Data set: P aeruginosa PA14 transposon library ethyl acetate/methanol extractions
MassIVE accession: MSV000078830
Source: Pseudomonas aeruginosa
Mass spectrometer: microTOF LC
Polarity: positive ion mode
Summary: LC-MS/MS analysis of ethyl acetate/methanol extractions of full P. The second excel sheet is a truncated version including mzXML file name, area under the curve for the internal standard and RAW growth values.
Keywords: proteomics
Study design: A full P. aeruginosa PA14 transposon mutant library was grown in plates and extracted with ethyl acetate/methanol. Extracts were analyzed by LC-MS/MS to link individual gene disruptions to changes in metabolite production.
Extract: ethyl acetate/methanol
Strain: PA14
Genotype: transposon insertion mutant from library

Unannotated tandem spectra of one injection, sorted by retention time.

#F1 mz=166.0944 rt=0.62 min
# mz|intensity
77.041|16
79.056|8
80.060|2
91.054|15
93.070|5
95.051|11
102.050|6
103.056|100
104.060|11
105.046|11
107.053|4
118.065|3
120.083|84
121.086|5

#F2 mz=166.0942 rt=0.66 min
# mz|intensity
77.038|11
79.054|5
80.049|3
91.050|4
94.073|4
95.052|5
103.056|100
104.059|6
105.047|31
106.070|2
107.054|6
118.066|3
119.068|5
120.084|78
121.084|8

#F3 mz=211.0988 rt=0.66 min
# mz|intensity
98.060|7
101.984|7
110.075|5
118.052|6
141.057|14
154.085|6
156.069|10
168.070|100
169.062|9
176.053|8
182.031|6
182.100|5
183.089|22
193.081|6
196.063|20
197.082|11
198.073|17
202.112|9

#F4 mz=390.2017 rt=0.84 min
# mz|intensity
84.044|25
86.101|27
102.049|14
129.110|15
169.062|15
173.115|5
187.105|100
197.115|17
198.064|17
208.091|8
215.153|14
244.170|8
260.098|12
355.200|10

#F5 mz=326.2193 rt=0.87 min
# mz|intensity
70.060|10
86.096|28
116.069|11
121.021|7
126.058|7
166.091|8
172.041|8
184.136|9
190.996|5
211.146|10
213.123|100
244.070|7
285.290|8

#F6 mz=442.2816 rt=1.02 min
# mz|intensity
70.065|8
130.061|8
147.071|15
167.078|9
173.046|9
173.130|7
182.083|8
184.101|9
185.097|7
186.178|5
195.070|7
197.114|10
213.091|7
215.135|16
227.105|8
229.149|8
230.110|42
231.112|21
244.128|100
245.133|9
246.126|7
254.150|6
284.150|8
292.124|7
326.194|9
336.122|10
347.173|7
381.062|8
391.208|7

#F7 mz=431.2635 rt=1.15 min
# mz|intensity
86.101|11
111.101|8
142.118|15
144.078|10
146.058|17
153.113|10
159.094|14
169.101|10
186.165|6
187.140|17
188.067|36
189.081|7
197.132|6
198.136|7
203.101|6
209.095|10
215.147|16
217.119|100
218.113|14
233.068|8
240.093|6
244.119|12
247.086|14
274.140|6
300.153|12
301.945|9
319.243|8
420.167|7

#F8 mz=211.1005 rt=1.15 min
# mz|intensity
107.021|8
146.074|7
149.109|7
168.068|100
169.073|17
182.076|11
183.093|23
195.075|8
196.061|21
197.075|13
200.060|10

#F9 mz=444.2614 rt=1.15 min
# mz|intensity
129.067|10
140.059|6
147.077|7
156.101|7
157.098|6
162.017|9
173.125|18
184.106|10
185.114|13
209.085|10
211.136|7
213.080|11
215.142|42
216.139|7
228.975|5
230.117|100
232.117|13
244.126|12
264.144|5
291.123|9
313.156|11
331.174|5
378.367|6
391.258|9
414.152|6
421.160|6

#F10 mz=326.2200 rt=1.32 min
# mz|intensity
70.068|12
116.073|11
167.153|7
183.139|5
212.148|9
213.123|100
214.128|34
229.159|6
252.112|8
290.167|10

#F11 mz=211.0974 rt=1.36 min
# mz|intensity
106.067|8
110.075|6
128.076|6
138.127|6
154.077|8
162.098|4
168.067|100
180.058|6
182.074|5
183.091|19
184.105|7
196.064|20
197.069|10

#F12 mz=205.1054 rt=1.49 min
# mz|intensity
84.079|6
90.055|5
91.056|11
105.078|5
110.069|4
115.053|47
116.059|15
117.057|29
118.067|81
119.066|8
130.065|31
132.082|25
133.055|6
140.052|8
142.065|21
143.074|74
144.079|52
145.086|5
146.062|100
147.065|12
155.067|6
159.097|26
160.082|13
161.102|6
170.061|23
171.060|6
177.095|6
188.066|18

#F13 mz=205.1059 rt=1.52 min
# mz|intensity
90.043|4
91.054|13
110.069|4
115.054|38
116.050|10
117.058|27
118.067|99
121.991|5
125.044|4
128.055|3
129.045|5
130.066|10
131.071|8
132.082|33
133.088|5
140.044|4
141.054|5
142.066|45
143.072|55
144.081|63
146.061|100
147.059|6
148.006|3
148.067|6
158.083|3
159.091|16
160.077|3
170.060|26
171.063|5
188.069|11
189.075|13

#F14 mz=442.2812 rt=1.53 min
# mz|intensity
70.066|9
86.095|19
119.087|9
130.046|8
132.090|8
146.059|9
147.076|8
152.106|8
157.106|5
167.087|6
169.087|10
175.115|5
181.095|8
184.118|6
185.162|8
186.174|9
188.066|21
200.133|8
205.105|6
211.146|7
213.086|8
214.130|7
215.138|17
216.093|7
227.102|9
230.113|100
231.116|10
234.087|7
244.130|14
245.127|8
296.137|7
335.107|7
347.186|8

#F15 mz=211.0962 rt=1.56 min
# mz|intensity
81.044|13
110.075|11
152.074|11
154.069|8
168.069|100
169.078|14
181.076|20
182.085|10
183.091|70
184.092|14
192.073|10
196.061|77
197.066|19

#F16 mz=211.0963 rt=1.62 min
# mz|intensity
70.065|6
86.095|4
110.075|13
115.052|6
117.057|4
118.048|5
138.134|7
143.054|6
144.070|5
166.075|5
167.062|6
168.068|100
169.067|9
170.082|6
180.067|4
181.078|5
183.092|23
183.228|4
184.043|3
192.072|4
194.085|4
196.063|28
197.065|17

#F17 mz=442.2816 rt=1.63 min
# mz|intensity
70.069|9
86.095|10
128.098|6
133.065|6
136.075|4
147.079|12
148.084|6
162.042|6
167.078|8
169.128|3
173.126|4
185.162|10
188.073|6
190.081|4
197.123|4
199.133|4
203.092|6
208.119|3
209.094|3
211.136|4
213.122|11
214.083|4
227.108|4
229.151|6
230.115|100
231.112|6
233.077|4
244.127|12
247.046|6
270.826|5
293.040|5
326.210|4

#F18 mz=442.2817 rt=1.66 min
# mz|intensity
70.067|14
86.095|3
110.062|3
116.073|5
133.065|3
146.082|2
147.069|3
151.085|4
153.113|2
167.087|2
173.124|3
179.051|3
185.163|12
189.072|3
193.161|2
197.132|4
201.117|2
202.121|2
205.105|3
212.098|5
213.087|21
214.092|4
215.100|3
226.129|3
227.091|3
230.113|100
231.118|19
233.074|3
244.128|14
280.135|3
309.201|2
312.165|3
326.176|3
329.174|5
366.143|3
378.280|3

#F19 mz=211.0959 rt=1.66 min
# mz|intensity
84.963|2
90.031|3
134.075|3
156.069|6
163.058|4
168.069|100
169.074|11
179.068|2
181.069|5
182.091|3
183.090|32
185.106|3
193.076|3
195.097|2
196.066|29
197.069|18

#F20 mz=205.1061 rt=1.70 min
# mz|intensity
90.049|5
91.055|8
92.056|3
95.058|2
103.056|3
115.054|24
116.062|10
117.067|11
118.068|73
119.068|5
126.050|2
127.050|3
129.045|3
130.066|30
131.070|11
132.081|19
133.072|3
140.036|3
141.057|3
142.067|31
143.073|65
144.081|61
145.070|5
146.061|100
147.063|14
150.092|4
155.060|7
157.082|3
158.090|2
159.094|39
160.086|3
170.061|31
171.067|14
172.058|4
188.074|23
189.075|5

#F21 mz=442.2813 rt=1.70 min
# mz|intensity
70.067|6
86.096|11
133.062|3
147.077|4
185.163|9
188.072|2
202.121|2
213.089|12
230.114|100
231.115|4
244.129|10

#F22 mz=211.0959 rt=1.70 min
# mz|intensity
95.048|3
117.050|3
125.965|3
139.058|4
142.050|3
144.070|3
166.050|3
167.074|2
168.070|100
169.072|21
181.078|2
183.092|47
184.088|6
196.063|52
197.071|11
199.079|2

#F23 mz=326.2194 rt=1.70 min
# mz|intensity
70.067|19
116.071|15
117.071|5
138.120|6
141.102|5
150.123|6
167.067|8
170.141|5
183.148|20
185.166|5
186.130|6
190.029|5
211.151|5
212.100|3
212.154|8
213.123|100
214.129|27
229.149|7
300.076|6
317.094|6

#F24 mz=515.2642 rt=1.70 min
# mz|intensity
70.065|21
127.126|9
147.077|6
148.061|9
155.084|39
169.095|21
170.049|7
179.102|6
184.075|7
186.123|46
187.105|22
193.986|6
205.093|8
207.118|7
215.138|6
221.173|6
230.115|7
241.092|7
244.130|14
245.117|6
252.132|9
254.150|8
255.187|12
260.098|6
278.038|8
283.098|6
300.131|6
302.132|100
303.136|30
311.175|6
312.187|6
343.785|7
365.144|6
399.191|6
450.174|9

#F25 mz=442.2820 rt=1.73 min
# mz|intensity
70.067|4
86.097|10
133.062|6
147.075|4
185.164|11
213.089|21
214.125|2
227.100|4
230.114|100
231.115|5
244.128|11

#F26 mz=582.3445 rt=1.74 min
# mz|intensity
70.065|5
84.083|16
101.107|9
111.094|6
129.103|100
130.100|4
181.129|5
187.101|5
188.066|5
195.079|7
197.132|7
202.974|7
215.137|92
216.144|5
222.121|5
225.127|9
226.153|5
236.139|7
240.127|27
241.133|5
257.162|9
295.204|5
332.137|4
343.230|18
344.200|5
351.169|28
352.152|7
368.186|21
369.196|7
423.242|4
450.213|5
465.239|19
483.244|11
496.235|6
539.924|5
564.305|8

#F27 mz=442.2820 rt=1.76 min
# mz|intensity
70.066|5
86.096|9
133.059|3
147.075|5
169.134|3
173.131|4
185.164|11
197.127|2
213.089|18
227.105|3
230.115|100
231.115|10
233.067|4
244.129|11

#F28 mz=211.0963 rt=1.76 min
# mz|intensity
118.058|2
140.051|2
167.059|3
168.069|100
169.072|10
181.074|3
182.083|6
183.092|30
184.096|7
196.064|38
197.067|6

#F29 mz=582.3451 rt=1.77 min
# mz|intensity
70.071|5
84.047|5
101.072|6
129.102|83
130.107|5
141.140|5
167.083|5
169.132|6
179.115|6
180.077|12
195.074|17
197.123|5
201.126|5
212.096|5
215.140|100
216.139|7
239.151|5
240.128|34
244.118|7
254.156|8
287.156|5
299.149|7
316.142|5
320.086|5
332.114|7
333.159|10
343.234|8
344.236|7
351.170|20
368.185|17
462.085|6
465.246|9
483.242|12
485.222|6
564.307|7
565.307|9

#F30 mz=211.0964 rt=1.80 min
# mz|intensity
140.051|3
167.062|2
168.069|100
169.071|12
181.077|6
182.085|7
183.093|30
184.094|3
196.064|34
197.069|13

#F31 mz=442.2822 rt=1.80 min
# mz|intensity
70.065|6
86.098|6
130.053|4
133.065|3
147.076|17
167.087|3
169.133|3
173.130|15
185.166|12
197.131|2
201.126|2
213.092|22
214.086|2
227.106|8
230.114|100
231.117|8
233.068|5
244.131|48

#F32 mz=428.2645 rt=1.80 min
# mz|intensity
70.058|4
84.044|4
85.052|4
86.097|8
101.066|4
110.075|4
112.037|4
128.113|4
130.054|7
135.080|3
137.977|4
147.078|37
156.109|4
157.132|15
173.130|6
181.104|4
183.116|4
188.066|3
204.156|3
211.044|3
211.148|4
212.138|4
214.120|4
216.130|5
217.118|12
221.059|4
227.101|15
242.142|5
244.128|100
245.133|13
257.157|3
259.102|3
275.810|5
314.178|5
357.210|5
391.158|4

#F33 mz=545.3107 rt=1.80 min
# mz|intensity
119.080|4
140.084|4
153.105|3
157.090|4
171.110|6
181.097|5
187.106|5
195.075|11
199.117|4
202.121|11
203.102|13
213.089|13
215.139|100
216.144|15
217.147|3
227.066|4
230.113|60
244.127|5
245.070|4
252.097|3
278.123|3
285.151|3
287.137|7
298.173|17
303.169|4
314.123|5
316.182|24
317.192|7
326.197|4
331.159|24
409.212|4
411.136|4
487.894|4
508.868|3
527.292|4
528.757|4

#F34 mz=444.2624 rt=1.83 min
# mz|intensity
70.067|10
86.098|6
116.075|5
128.110|2
130.052|10
147.076|17
148.073|3
151.124|3
169.134|7
170.132|8
173.127|18
185.165|7
186.165|3
197.129|7
198.131|2
201.123|5
209.095|2
213.092|7
227.104|14
228.105|3
229.119|3
230.113|45
231.109|7
232.101|2
244.129|100
245.130|11
326.174|2
327.181|2
329.191|2

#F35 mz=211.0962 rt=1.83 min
# mz|intensity
84.085|4
96.049|4
98.052|4
109.081|5
118.045|3
128.069|4
129.045|5
132.060|5
141.057|4
151.085|5
154.069|6
164.052|4
168.068|100
169.070|32
170.074|4
181.078|9
182.083|8
183.093|48
184.096|5
192.073|3
193.077|6
195.088|5
196.062|68
197.067|16

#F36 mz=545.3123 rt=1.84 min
# mz|intensity
70.067|6
119.084|22
153.101|7
171.113|8
178.047|6
181.095|7
195.082|12
199.105|6
202.120|14
203.112|4
212.097|9
213.092|12
215.140|100
216.138|17
217.153|7
224.105|3
230.113|73
231.118|12
241.154|4
244.125|4
252.099|5
260.119|4
261.114|4
272.154|3
282.145|4
285.155|5
287.141|4
296.125|7
298.175|10
314.133|8
316.184|29
317.201|9
331.161|32
332.167|8
353.197|3
527.288|6

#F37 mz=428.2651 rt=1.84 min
# mz|intensity
70.065|6
86.098|8
102.055|2
130.051|5
147.076|27
152.066|2
157.133|6
158.179|3
185.143|3
197.123|2
199.106|4
217.110|3
227.103|15
228.110|3
235.024|2
239.067|2
240.093|2
244.128|100
245.124|7
246.133|3
314.174|4

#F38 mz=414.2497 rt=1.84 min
# mz|intensity
70.066|8
72.086|2
86.098|2
110.069|3
116.070|2
127.083|2
129.103|2
130.054|5
143.117|11
147.075|29
158.090|2
171.144|3
197.126|2
212.110|2
213.124|48
214.125|6
226.149|2
227.100|13
229.156|3
244.129|100
245.139|9
255.126|2
298.124|2
317.844|2

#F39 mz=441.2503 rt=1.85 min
# mz|intensity
69.071|11
70.067|22
86.095|17
102.055|10
116.073|28
130.049|13
147.076|33
167.078|9
169.136|75
170.138|19
173.131|20
183.154|16
184.148|16
196.059|8
197.131|86
198.130|18
200.142|24
201.120|11
211.139|16
212.101|11
213.117|39
215.129|10
225.124|10
227.103|63
230.111|68
231.115|23
244.131|100
245.114|13
247.047|8
262.158|8
283.099|9
296.202|11
298.180|12
326.179|19
327.177|9
342.121|8

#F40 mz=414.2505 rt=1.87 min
# mz|intensity
70.067|13
71.061|2
86.098|6
116.071|5
130.052|12
143.117|16
147.077|41
213.125|15
214.125|5
215.127|2
227.105|19
228.110|2
229.155|3
244.130|100
245.132|8
